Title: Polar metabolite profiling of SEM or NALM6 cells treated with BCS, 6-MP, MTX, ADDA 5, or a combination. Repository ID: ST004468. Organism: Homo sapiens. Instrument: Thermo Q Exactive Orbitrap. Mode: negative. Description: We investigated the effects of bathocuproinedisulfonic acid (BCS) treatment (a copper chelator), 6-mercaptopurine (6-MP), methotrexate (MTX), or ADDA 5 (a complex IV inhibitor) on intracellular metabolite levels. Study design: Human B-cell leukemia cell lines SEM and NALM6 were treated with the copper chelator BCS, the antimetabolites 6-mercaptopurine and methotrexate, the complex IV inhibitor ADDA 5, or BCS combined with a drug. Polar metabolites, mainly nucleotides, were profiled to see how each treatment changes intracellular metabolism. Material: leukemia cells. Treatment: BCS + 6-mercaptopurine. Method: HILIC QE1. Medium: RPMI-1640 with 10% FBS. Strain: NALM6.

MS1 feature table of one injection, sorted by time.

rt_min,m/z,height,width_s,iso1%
6.20,301.069,1.2e6,3,-
6.20,290.100,1.1e6,3,-
6.20,275.980,1.0e6,3,-
6.20,316.068,9.9e5,3,-
6.20,254.079,9.7e5,3,-
6.20,209.031,9.6e5,13,-
6.20,375.075,9.6e5,3,-
6.20,291.975,9.4e5,12,-
6.20,291.084,9.3e5,3,-
6.20,234.062,9.2e5,3,-
6.20,563.108,9.1e5,3,-
6.20,380.987,8.6e5,4,-
6.20,229.977,8.3e5,3,-
6.20,286.057,8.1e5,3,-
6.20,321.047,7.9e5,3,-
6.20,229.036,7.9e5,3,-
6.20,307.970,7.5e5,3,-
6.20,151.996,7.3e5,11,-
6.20,214.036,7.3e5,11,-
6.20,227.068,7.1e5,11,-
6.20,397.042,6.6e5,3,9
6.20,361.023,6.6e5,8,-
6.20,130.999,6.5e5,10,-
6.20,192.040,6.4e5,8,-
6.20,489.008,6.4e5,4,-
6.20,195.030,6.3e5,14,-
6.20,357.095,6.3e5,3,-
6.20,247.094,6.2e5,4,-
6.20,243.063,6.0e5,3,-
6.20,231.013,5.6e5,5,-
6.20,228.052,5.2e5,3,-
6.20,319.048,5.2e5,8,-
6.20,264.073,5.0e5,4,-
6.20,410.961,4.9e5,5,-
6.20,294.084,4.6e5,8,-
6.20,446.107,4.6e5,5,-
6.20,363.075,4.5e5,8,-
6.26,407.065,5.2e6,4,-
6.26,304.037,5.2e6,4,-
6.26,390.038,3.7e6,4,-
